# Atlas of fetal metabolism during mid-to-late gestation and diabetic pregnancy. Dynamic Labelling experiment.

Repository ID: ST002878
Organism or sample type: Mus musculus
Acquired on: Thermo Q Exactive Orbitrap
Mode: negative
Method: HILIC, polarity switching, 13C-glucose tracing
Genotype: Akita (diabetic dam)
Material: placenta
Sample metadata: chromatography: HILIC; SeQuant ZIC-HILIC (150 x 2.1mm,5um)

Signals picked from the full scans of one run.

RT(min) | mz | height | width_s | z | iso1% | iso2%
4.86 | 245.1127 | 9.0e4 | 25 | - | - | -
4.86 | 434.2095 | 8.5e4 | 21 | - | - | -
4.86 | 151.0176 | 7.6e4 | 18 | - | - | -
4.86 | 252.0214 | 7.5e4 | 18 | - | - | -
4.86 | 613.2877 | 6.9e4 | 15 | 1 | 31 | -
4.86 | 847.4455 | 6.3e4 | 21 | 1 | 38 | -
4.86 | 730.3667 | 6.0e4 | 21 | 1 | 39 | -
4.86 | 317.1312 | 5.7e4 | 21 | - | - | -
4.86 | 117.0672 | 5.6e4 | 24 | - | - | -
4.86 | 235.0072 | 4.7e4 | 12 | - | - | -
4.86 | 235.1199 | 4.7e4 | 219 | - | - | -
4.86 | 156.0627 | 4.1e4 | 31 | - | - | -
4.86 | 116.0734 | 4.0e4 | 24 | - | - | -
4.86 | 551.2880 | 4.0e4 | 18 | - | - | -
4.86 | 964.5242 | 3.9e4 | 18 | - | - | -
4.86 | 168.0398 | 3.6e4 | 15 | - | - | -
4.86 | 262.0531 | 3.4e4 | 18 | - | - | -
4.86 | 496.2099 | 3.1e4 | 21 | - | - | -
4.86 | 211.0821 | 3.0e4 | 21 | - | - | -
4.86 | 192.1013 | 3.0e4 | 30 | - | - | -
4.86 | 127.0132 | 2.9e4 | 12 | - | - | -
4.86 | 191.0001 | 2.6e4 | 12 | - | - | -
4.86 | 173.0440 | 2.3e4 | 93 | - | - | -
4.86 | 113.0703 | 2.2e4 | 21 | - | - | -
4.86 | 116.0771 | 2.1e4 | 18 | - | - | -
4.86 | 785.4459 | 2.0e4 | 12 | - | - | -
4.86 | 269.2109 | 1.7e4 | 152 | - | - | -
4.86 | 291.1196 | 1.6e4 | 18 | - | - | -
4.86 | 155.0809 | 1.5e4 | 28 | - | - | -
4.86 | 138.9689 | 1.5e4 | 28 | - | - | -
4.86 | 250.0353 | 1.4e4 | 46 | - | - | -
4.86 | 197.0527 | 1.1e4 | 15 | - | - | -
4.86 | 242.1747 | 1.1e4 | 44 | - | - | -
4.91 | 433.1915 | 1.3e5 | 30 | 1 | 14 | -
4.91 | 246.1082 | 8.9e4 | 25 | - | - | -
4.91 | 161.0550 | 5.3e4 | 22 | - | - | -
4.91 | 401.1132 | 4.6e4 | 27 | - | - | -
4.91 | 222.0344 | 4.5e4 | 27 | - | - | -
4.91 | 116.9579 | 4.5e4 | 232 | - | - | -
4.91 | 249.0454 | 3.8e4 | 27 | - | - | -
4.91 | 201.0864 | 3.4e4 | 25 | - | - | -
4.91 | 290.0866 | 3.2e4 | 25 | - | - | -
4.91 | 319.1493 | 2.7e4 | 15 | - | - | -
4.91 | 236.1039 | 2.5e4 | 127 | - | - | -
4.91 | 752.3484 | 2.2e4 | 24 | - | - | -
4.91 | 132.0285 | 2.0e4 | 31 | - | - | -
4.91 | 172.0963 | 1.6e4 | 22 | - | - | -
4.91 | 248.0784 | 1.3e4 | 28 | - | - | -
4.95 | 240.0451 | 8.3e4 | 34 | - | - | -
4.95 | 338.1075 | 7.5e4 | 22 | - | - | -
4.95 | 357.1237 | 7.4e4 | 27 | - | - | -
4.95 | 103.0385 | 5.8e4 | 31 | - | - | -
4.95 | 307.0828 | 5.3e4 | 15 | - | - | -
4.95 | 284.0348 | 5.2e4 | 27 | - | - | -
4.95 | 343.1129 | 4.6e4 | 31 | - | - | -
4.95 | 134.9715 | 3.7e4 | 34 | - | - | -
4.95 | 518.1912 | 3.1e4 | 24 | - | - | -
4.95 | 150.0166 | 2.5e4 | 15 | - | - | -
4.95 | 166.0586 | 2.3e4 | 120 | - | - | -
4.95 | 196.0550 | 2.3e4 | 30 | - | - | -
4.95 | 265.0772 | 1.9e4 | 21 | - | - | -
4.95 | 869.4275 | 1.6e4 | 21 | - | - | -
4.95 | 133.0642 | 1.1e4 | 43 | - | - | -
5.00 | 166.0600 | 3.1e4 | 140 | - | - | -
5.00 | 167.5111 | 2.3e4 | 22 | - | - | -
5.00 | 150.0656 | 2.2e4 | 198 | - | - | -
5.00 | 127.9709 | 1.8e4 | 18 | - | - | -
5.06 | 149.0438 | 1.0e5 | 22 | - | - | -
5.06 | 262.0272 | 7.1e4 | 16 | - | - | -
5.06 | 212.9991 | 4.7e4 | 19 | - | - | -
5.06 | 300.9753 | 4.6e4 | 10 | - | - | -
5.06 | 302.0535 | 4.4e4 | 13 | - | - | -
5.06 | 327.9986 | 3.1e4 | 13 | - | - | -
5.06 | 336.0312 | 1.8e4 | 22 | - | - | -
5.06 | 297.0447 | 9.4e3 | 17 | - | - | -
5.11 | 154.0493 | 1.4e5 | 20 | - | - | -
5.11 | 110.0595 | 7.2e4 | 20 | - | - | -
5.11 | 237.9308 | 3.8e4 | 30 | - | - | -
5.11 | 254.0327 | 3.3e4 | 20 | - | - | -
5.11 | 176.0312 | 3.3e4 | 20 | - | - | -
5.11 | 281.9957 | 3.2e4 | 13 | - | - | -
5.11 | 166.0460 | 2.5e4 | 84 | - | - | -
5.11 | 138.9398 | 2.3e4 | 40 | - | - | -
5.11 | 92.0490 | 2.2e4 | 20 | - | - | -
5.11 | 455.0951 | 1.8e4 | 35 | - | - | -
5.11 | 209.0891 | 1.6e4 | 36 | - | - | -
5.11 | 122.0231 | 1.2e4 | 34 | - | - | -
5.11 | 298.9120 | 9.4e3 | 24 | - | - | -
5.17 | 172.9563 | 1.7e5 | 27 | - | - | -
5.17 | 212.0219 | 1.5e5 | 17 | - | - | -
5.17 | 334.8946 | 1.4e5 | 27 | - | - | -
5.17 | 140.9765 | 1.4e5 | 37 | - | - | -
5.17 | 154.9457 | 1.2e5 | 27 | - | - | -
5.17 | 292.1653 | 1.1e5 | 22 | - | - | -
5.17 | 400.8658 | 9.4e4 | 27 | - | - | -
5.17 | 206.9484 | 7.6e4 | 30 | - | - | -
5.17 | 131.0445 | 6.7e4 | 48 | - | - | -
5.17 | 222.0968 | 4.9e4 | 23 | - | - | -
5.17 | 216.0239 | 4.3e4 | 17 | - | - | -
5.17 | 440.8581 | 3.6e4 | 27 | - | - | -
5.17 | 184.9659 | 3.3e4 | 37 | - | - | -
5.17 | 350.8683 | 2.7e4 | 27 | - | - | -
5.17 | 416.8398 | 2.7e4 | 24 | - | - | -
5.17 | 321.0099 | 2.1e4 | 24 | - | - | -
5.17 | 321.9883 | 2.0e4 | 13 | - | - | -
5.17 | 506.8293 | 2.0e4 | 24 | - | - | -
5.17 | 173.9558 | 1.7e4 | 20 | - | - | -
5.17 | 282.9095 | 1.3e4 | 24 | - | - | -
5.17 | 298.9835 | 1.3e4 | 13 | - | - | -
5.17 | 278.0871 | 1.3e4 | 24 | - | - | -
5.17 | 446.0950 | 1.2e4 | 34 | - | - | -
5.17 | 360.8862 | 1.2e4 | 24 | - | - | -
5.17 | 174.9530 | 1.1e4 | 20 | - | - | -
5.17 | 166.0621 | 8.7e3 | 24 | - | - | -
5.22 | 163.0595 | 1.5e5 | 20 | - | - | -
5.22 | 294.9021 | 1.2e5 | 27 | - | - | -
5.22 | 312.0097 | 6.4e4 | 30 | - | - | -
5.22 | 204.9117 | 5.7e4 | 30 | - | - | -
5.22 | 277.9233 | 5.3e4 | 27 | - | - | -
5.22 | 244.9044 | 4.9e4 | 30 | - | - | -
5.22 | 241.0928 | 4.9e4 | 30 | - | - | -
5.22 | 166.0164 | 4.8e4 | 33 | - | - | -
5.22 | 226.0375 | 3.8e4 | 26 | - | - | -
5.22 | 211.0379 | 3.0e4 | 24 | - | - | -
5.22 | 343.8946 | 2.7e4 | 24 | - | - | -
5.22 | 252.0646 | 2.3e4 | 23 | - | - | -
5.22 | 203.0093 | 2.3e4 | 24 | - | - | -
5.22 | 110.0344 | 2.1e4 | 53 | - | - | -
5.22 | 258.9912 | 2.0e4 | 13 | - | - | -
5.22 | 193.0188 | 1.8e4 | 13 | - | - | -
5.22 | 272.0175 | 1.7e4 | 27 | - | - | -
5.22 | 260.9276 | 1.6e4 | 24 | - | - | -
5.22 | 194.9043 | 1.6e4 | 17 | - | - | -
5.22 | 523.9368 | 1.3e4 | 20 | - | - | -
5.22 | 221.1169 | 1.1e4 | 40 | - | - | -
5.22 | 282.1195 | 1.1e4 | 33 | - | - | -
5.22 | 393.9547 | 8.2e3 | 13 | - | - | -
5.22 | 377.1404 | 8.1e3 | 20 | - | - | -
5.28 | 270.0641 | 1.7e5 | 24 | 1 | 9 | -
5.28 | 377.9810 | 5.3e4 | 27 | - | - | -
5.28 | 310.8762 | 4.2e4 | 27 | - | - | -
5.28 | 312.9128 | 3.9e4 | 27 | - | - | -
5.28 | 264.0590 | 3.7e4 | 17 | - | - | -
5.28 | 417.9733 | 3.3e4 | 27 | - | - | -
5.28 | 171.9588 | 3.3e4 | 30 | - | - | -
5.28 | 341.1447 | 3.3e4 | 26 | - | - | -
5.28 | 268.9232 | 3.1e4 | 27 | - | - | -
5.28 | 220.9347 | 2.2e4 | 33 | - | - | -
5.28 | 290.0279 | 2.2e4 | 27 | - | - | -
5.28 | 483.9445 | 2.0e4 | 24 | - | - | -
5.28 | 157.0101 | 2.0e4 | 27 | - | - | -
5.28 | 166.9557 | 1.9e4 | 30 | - | - | -
5.28 | 320.8939 | 1.8e4 | 27 | - | - | -
5.28 | 304.0512 | 1.5e4 | 13 | - | - | -
5.28 | 135.0229 | 1.5e4 | 14 | - | - | -
5.28 | 135.0325 | 1.5e4 | 14 | - | - | -
5.28 | 324.0708 | 1.3e4 | 17 | - | - | -
5.28 | 152.0447 | 1.3e4 | 17 | - | - | -
5.28 | 589.9082 | 1.3e4 | 17 | - | - | -
5.28 | 223.1325 | 7.0e3 | 24 | - | - | -
5.34 | 391.5693 | 1.8e5 | 36 | 2 | 31 | -
5.34 | 784.1463 | 1.6e5 | 30 | 1 | 30 | 7
5.34 | 265.0430 | 7.1e4 | 21 | - | - | -
5.34 | 202.0818 | 6.1e4 | 48 | - | - | -
5.34 | 255.0873 | 3.4e4 | 27 | - | - | -
5.34 | 174.0289 | 2.5e4 | 14 | - | - | -
5.34 | 283.0672 | 2.5e4 | 14 | - | - | -
5.34 | 528.0511 | 2.0e4 | 14 | - | - | -
5.34 | 806.1287 | 2.0e4 | 14 | - | - | -
5.34 | 183.0397 | 2.0e4 | 17 | - | - | -
5.34 | 127.0384 | 1.8e4 | 93 | - | - | -
5.34 | 124.0500 | 1.6e4 | 59 | - | - | -
5.34 | 305.0354 | 1.3e4 | 14 | - | - | -
5.34 | 202.1182 | 1.0e4 | 14 | - | - | -
5.34 | 121.0391 | 1.0e4 | 56 | - | - | -
5.34 | 286.9236 | 9.7e3 | 20 | - | - | -
5.34 | 178.9323 | 8.2e3 | 20 | - | - | -
5.40 | 252.9341 | 8.6e4 | 14 | - | - | -
5.40 | 254.9320 | 8.1e4 | 14 | - | - | -
5.40 | 300.0075 | 6.7e4 | 14 | - | - | -
5.40 | 302.0054 | 6.3e4 | 14 | - | - | -
5.45 | 258.1810 | 6.4e4 | 20 | - | - | -
5.45 | 138.8738 | 4.8e4 | 14 | - | - | -
5.45 | 277.0851 | 4.8e4 | 27 | - | - | -
5.45 | 136.8759 | 4.6e4 | 14 | - | - | -
5.45 | 286.8892 | 4.3e4 | 17 | - | - | -
5.45 | 172.0225 | 4.2e4 | 17 | - | - | -
5.45 | 103.0021 | 3.5e4 | 34 | - | - | -
5.45 | 352.8603 | 2.6e4 | 17 | - | - | -
5.51 | 246.8966 | 8.5e4 | 17 | - | - | -
5.51 | 242.0397 | 6.3e4 | 13 | - | - | -
5.51 | 348.0853 | 5.7e4 | 20 | - | - | -
5.51 | 180.9246 | 5.5e4 | 20 | - | - | -
5.51 | 143.0446 | 3.4e4 | 23 | - | - | -
5.51 | 163.0231 | 3.0e4 | 23 | - | - | -
5.51 | 248.8937 | 2.9e4 | 17 | - | - | -
5.51 | 139.0319 | 2.0e4 | 13 | - | - | -
5.51 | 329.9757 | 1.9e4 | 14 | - | - | -
5.51 | 182.9218 | 1.9e4 | 14 | - | - | -
5.51 | 306.0751 | 1.6e4 | 108 | - | - | -
5.51 | 260.1279 | 1.1e4 | 56 | - | - | -
5.57 | 163.0384 | 1.1e5 | 17 | - | - | -
5.57 | 164.0370 | 8.3e4 | 13 | - | - | -
5.57 | 269.0534 | 6.3e4 | 13 | - | - | -
5.57 | 224.0115 | 5.6e4 | 26 | - | - | -
5.57 | 233.0764 | 4.7e4 | 13 | - | - | -
5.57 | 214.1070 | 4.7e4 | 30 | - | - | -
5.57 | 119.0486 | 4.2e4 | 13 | - | - | -
5.57 | 286.1872 | 3.9e4 | 27 | - | - | -
5.57 | 160.0598 | 3.7e4 | 13 | - | - | -
5.57 | 174.1119 | 1.9e4 | 20 | - | - | -
5.57 | 164.0563 | 1.7e4 | 17 | - | - | -
5.57 | 323.0901 | 1.2e4 | 17 | - | - | -
5.62 | 174.0392 | 9.7e4 | 23 | - | - | -
5.62 | 154.0162 | 4.9e4 | 13 | - | - | -
5.62 | 250.8335 | 3.8e4 | 13 | - | - | -
5.62 | 304.0326 | 3.6e4 | 10 | - | - | -
5.62 | 194.0668 | 3.2e4 | 20 | - | - | -
5.62 | 268.1040 | 3.0e4 | 20 | - | - | -
5.62 | 246.9602 | 2.8e4 | 13 | - | - | -
5.62 | 342.1178 | 2.6e4 | 13 | - | - | -
5.62 | 233.9228 | 1.7e4 | 13 | - | - | -
5.62 | 118.0030 | 1.1e4 | 62 | - | - | -
5.68 | 124.0135 | 1.8e5 | 13 | - | - | -
5.68 | 189.0017 | 1.5e5 | 20 | - | - | -
5.68 | 226.9754 | 1.3e5 | 13 | - | - | -
5.68 | 187.1072 | 1.1e5 | 16 | - | - | -
5.68 | 211.0821 | 5.0e4 | 20 | - | - | -
5.68 | 166.0117 | 4.8e4 | 16 | - | - | -
5.68 | 135.0434 | 4.7e4 | 47 | - | - | -
5.68 | 191.0545 | 4.6e4 | 13 | - | - | -
5.68 | 273.1193 | 2.5e4 | 16 | - | - | -
5.68 | 177.0390 | 2.1e4 | 13 | - | - | -
5.68 | 152.9941 | 2.0e4 | 23 | - | - | -
5.68 | 132.9205 | 1.7e4 | 53 | - | - | -
5.68 | 150.0003 | 1.3e4 | 36 | - | - | -
5.73 | 239.0022 | 1.8e5 | 10 | - | - | -
5.73 | 96.9682 | 1.7e5 | 16 | - | - | -
5.73 | 248.0528 | 1.7e5 | 16 | - | - | -
5.73 | 117.0177 | 1.5e5 | 16 | - | - | -
5.73 | 75.0072 | 1.5e5 | 13 | - | - | -
5.73 | 96.9205 | 1.5e5 | 16 | - | - | -
5.73 | 258.9198 | 1.3e5 | 13 | - | - | -
5.73 | 295.0826 | 1.2e5 | 10 | - | - | -
5.73 | 232.9232 | 1.2e5 | 20 | - | - | -
5.73 | 192.9870 | 1.1e5 | 16 | - | - | -
5.73 | 258.0552 | 1.0e5 | 23 | 1 | 25 | -
5.73 | 112.9864 | 1.0e5 | 41 | - | - | -
5.73 | 276.9303 | 8.9e4 | 13 | - | - | -
5.73 | 98.9652 | 7.9e4 | 13 | - | - | -
5.73 | 197.0205 | 7.6e4 | 13 | - | - | -
5.73 | 198.9527 | 7.3e4 | 23 | - | - | -
5.73 | 417.1778 | 7.2e4 | 16 | - | - | -
5.73 | 232.0924 | 7.1e4 | 20 | - | - | -
5.73 | 132.0551 | 6.8e4 | 80 | - | - | -
5.73 | 154.8790 | 6.7e4 | 16 | - | - | -
5.73 | 245.1129 | 6.5e4 | 33 | - | - | -
5.73 | 286.9106 | 6.3e4 | 20 | - | - | -
5.73 | 132.8662 | 6.0e4 | 23 | - | - | -
5.73 | 258.0737 | 5.9e4 | 16 | - | - | -
5.73 | 74.9604 | 5.1e4 | 20 | - | - | -
5.73 | 359.0461 | 4.4e4 | 13 | - | - | -
5.73 | 201.1229 | 3.8e4 | 13 | - | - | -
5.73 | 144.0286 | 3.7e4 | 16 | - | - | -
5.73 | 194.9842 | 3.6e4 | 10 | - | - | -
5.73 | 136.8900 | 3.3e4 | 20 | - | - | -
5.73 | 133.0125 | 3.0e4 | 37 | - | - | -
5.73 | 288.9077 | 3.0e4 | 16 | - | - | -
5.73 | 159.0758 | 2.9e4 | 13 | - | - | -
5.73 | 108.9003 | 2.7e4 | 13 | - | - | -
5.73 | 132.0650 | 2.7e4 | 35 | - | - | -
5.73 | 197.0917 | 2.6e4 | 19 | - | - | -
5.73 | 215.0545 | 2.6e4 | 33 | - | - | -
5.73 | 161.0074 | 2.3e4 | 26 | - | - | -
5.73 | 107.0235 | 2.3e4 | 161 | - | - | -
5.73 | 76.9574 | 2.3e4 | 20 | - | - | -
5.73 | 289.0682 | 2.1e4 | 13 | - | - | -
5.73 | 197.9564 | 1.9e4 | 26 | - | - | -
5.73 | 324.0923 | 1.8e4 | 16 | - | - | -
5.73 | 126.9034 | 1.6e4 | 63 | - | - | -
5.73 | 135.8931 | 1.5e4 | 13 | - | - | -
5.73 | 122.0343 | 1.3e4 | 29 | - | - | -
5.73 | 105.0178 | 1.2e4 | 25 | - | - | -
5.73 | 141.0541 | 1.2e4 | 33 | - | - | -
5.78 | 320.0564 | 1.4e5 | 13 | - | - | -
5.78 | 102.0181 | 1.3e5 | 66 | - | - | -
5.78 | 131.0446 | 8.4e4 | 19 | - | - | -
5.78 | 340.0413 | 7.3e4 | 16 | - | - | -
5.78 | 397.9995 | 5.1e4 | 13 | - | - | -
5.78 | 283.0799 | 4.5e4 | 16 | - | - | -
5.78 | 307.0657 | 3.2e4 | 13 | - | - | -
5.78 | 134.0343 | 2.8e4 | 135 | - | - | -
5.78 | 131.0331 | 2.6e4 | 45 | - | - | -
5.78 | 244.0217 | 2.1e4 | 13 | - | - | -
5.78 | 157.0602 | 1.4e4 | 29 | - | - | -
5.78 | 470.2231 | 1.3e4 | 19 | - | - | -
5.84 | 267.0240 | 1.1e5 | 13 | - | - | -
5.84 | 332.1235 | 3.4e4 | 16 | - | - | -
5.89 | 188.9378 | 1.6e5 | 12 | - | - | -
5.89 | 304.0650 | 1.4e5 | 13 | - | - | -
5.89 | 140.9765 | 1.2e5 | 22 | - | - | -
5.89 | 206.0453 | 6.9e4 | 16 | - | - | -
5.89 | 144.0649 | 3.9e4 | 28 | - | - | -
5.89 | 138.0180 | 3.1e4 | 161 | - | - | -
5.89 | 148.0613 | 2.5e4 | 13 | - | - | -
5.89 | 154.9581 | 1.4e4 | 71 | - | - | -
5.94 | 172.9563 | 1.7e5 | 16 | - | - | -
5.94 | 154.9458 | 1.2e5 | 16 | - | - | -
5.94 | 256.0484 | 8.5e4 | 22 | - | - | -
5.94 | 383.1124 | 6.6e4 | 12 | - | - | -
5.94 | 418.9160 | 4.6e4 | 16 | - | - | -
5.94 | 215.0457 | 4.0e4 | 15 | - | - | -
5.94 | 357.1399 | 3.7e4 | 12 | - | - | -
5.94 | 166.9558 | 1.5e4 | 15 | - | - | -
6.00 | 195.0734 | 1.3e5 | 12 | - | - | -
6.00 | 331.0008 | 1.2e5 | 9 | - | - | -
6.00 | 246.9798 | 1.2e5 | 12 | - | - | -
6.00 | 131.0810 | 8.2e4 | 12 | - | - | -
6.00 | 202.0819 | 6.2e4 | 15 | - | - | -
6.00 | 185.0109 | 5.1e4 | 9 | - | - | -
6.00 | 258.0276 | 4.6e4 | 22 | - | - | -
6.00 | 193.0702 | 4.2e4 | 25 | - | - | -
6.00 | 320.0906 | 4.0e4 | 12 | - | - | -
6.00 | 158.9813 | 2.0e4 | 15 | - | - | -
6.00 | 381.2013 | 1.4e4 | 15 | - | - | -
6.05 | 259.1035 | 1.1e5 | 15 | - | - | -
6.05 | 265.0292 | 1.1e5 | 15 | - | - | -
6.05 | 224.9979 | 6.9e4 | 18 | - | - | -
6.05 | 150.0156 | 6.6e4 | 21 | - | - | -
6.05 | 290.0668 | 6.4e4 | 18 | - | - | -
6.05 | 206.0290 | 5.6e4 | 21 | - | - | -
6.05 | 343.1129 | 4.8e4 | 12 | - | - | -
6.05 | 166.0601 | 2.8e4 | 18 | - | - | -
6.05 | 181.0078 | 2.5e4 | 15 | - | - | -
6.05 | 121.0503 | 2.3e4 | 62 | - | - | -
6.05 | 188.1278 | 1.8e4 | 12 | - | - | -
6.05 | 154.0606 | 1.7e4 | 12 | - | - | -
6.05 | 234.0607 | 1.1e4 | 12 | - | - | -
6.05 | 198.9905 | 1.1e4 | 12 | - | - | -
6.10 | 160.0598 | 1.6e5 | 12 | - | - | -
6.10 | 137.0567 | 1.3e5 | 15 | - | - | -
6.10 | 218.0768 | 1.2e5 | 18 | - | - | -
6.10 | 161.0551 | 1.1e5 | 15 | - | - | -
6.10 | 250.0918 | 1.1e5 | 12 | - | - | -
6.10 | 330.0593 | 9.5e4 | 15 | - | - | -
6.10 | 101.0260 | 8.3e4 | 15 | - | - | -
6.10 | 347.0239 | 7.8e4 | 12 | - | - | -
6.10 | 96.9680 | 7.3e4 | 18 | - | - | -
6.10 | 283.0284 | 7.1e4 | 12 | - | - | -
6.10 | 349.0498 | 6.5e4 | 12 | - | - | -
6.10 | 566.2875 | 4.3e4 | 12 | - | - | -
6.10 | 72.9916 | 3.5e4 | 37 | - | - | -
6.10 | 312.1110 | 3.4e4 | 15 | - | - | -
6.10 | 227.1021 | 3.2e4 | 51 | - | - | -
6.10 | 88.0024 | 3.1e4 | 36 | - | - | -
6.10 | 156.9891 | 2.5e4 | 12 | - | - | -
6.10 | 130.0130 | 1.9e4 | 15 | - | - | -
6.10 | 162.9971 | 1.9e4 | 12 | - | - | -
6.10 | 180.0319 | 1.4e4 | 18 | - | - | -
6.15 | 183.0258 | 1.9e5 | 14 | - | - | -
6.15 | 383.2016 | 1.8e5 | 14 | - | - | -
6.15 | 705.4103 | 1.7e5 | 12 | 1 | 40 | -
6.15 | 327.1578 | 1.6e5 | 17 | - | - | -
6.15 | 190.0341 | 1.5e5 | 66 | - | - | -
6.15 | 116.0337 | 1.3e5 | 21 | - | - | -
6.15 | 703.4315 | 1.1e5 | 12 | - | - | -
6.15 | 217.0314 | 1.1e5 | 12 | - | - | -
6.15 | 582.3576 | 9.0e4 | 12 | - | - | -
6.15 | 144.9738 | 8.1e4 | 17 | - | - | -
6.15 | 196.0727 | 7.7e4 | 15 | - | - | -
6.15 | 244.1649 | 6.4e4 | 12 | - | - | -
6.15 | 386.1411 | 6.0e4 | 12 | - | - | -
6.15 | 339.1391 | 5.8e4 | 12 | - | - | -
6.15 | 124.9864 | 5.5e4 | 21 | - | - | -
6.15 | 102.0305 | 5.3e4 | 12 | - | - | -
6.15 | 236.0760 | 5.1e4 | 18 | - | - | -
6.15 | 365.1910 | 5.0e4 | 12 | - | - | -
6.15 | 123.0047 | 4.5e4 | 15 | - | - | -
6.15 | 346.0537 | 4.3e4 | 12 | - | - | -
6.15 | 142.0493 | 3.9e4 | 34 | - | - | -
6.15 | 187.1073 | 3.8e4 | 15 | - | - | -
6.15 | 244.1176 | 3.4e4 | 12 | - | - | -
6.15 | 198.0699 | 2.6e4 | 12 | - | - | -
6.15 | 89.0412 | 2.0e4 | 24 | - | - | -
6.15 | 173.0442 | 1.8e4 | 24 | - | - | -
6.20 | 733.1818 | 1.7e5 | 14 | - | - | -
6.20 | 195.0567 | 1.7e5 | 12 | - | - | -
6.20 | 421.2534 | 1.6e5 | 12 | - | - | -
6.20 | 220.0811 | 1.5e5 | 14 | - | - | -
6.20 | 210.0369 | 1.4e5 | 14 | - | - | -
6.20 | 223.0573 | 1.4e5 | 14 | - | - | -
6.20 | 381.2223 | 1.3e5 | 14 | - | - | -
6.20 | 139.0359 | 1.2e5 | 14 | - | - | -
6.20 | 101.0264 | 1.1e5 | 11 | - | - | -
6.20 | 791.4100 | 8.2e4 | 12 | - | - | -
6.20 | 540.3473 | 7.8e4 | 11 | - | - | -
6.20 | 198.1095 | 6.7e4 | 14 | - | - | -
6.20 | 100.0387 | 6.3e4 | 12 | - | - | -
6.20 | 344.1306 | 6.2e4 | 12 | - | - | -
6.20 | 178.1067 | 5.9e4 | 12 | - | - | -
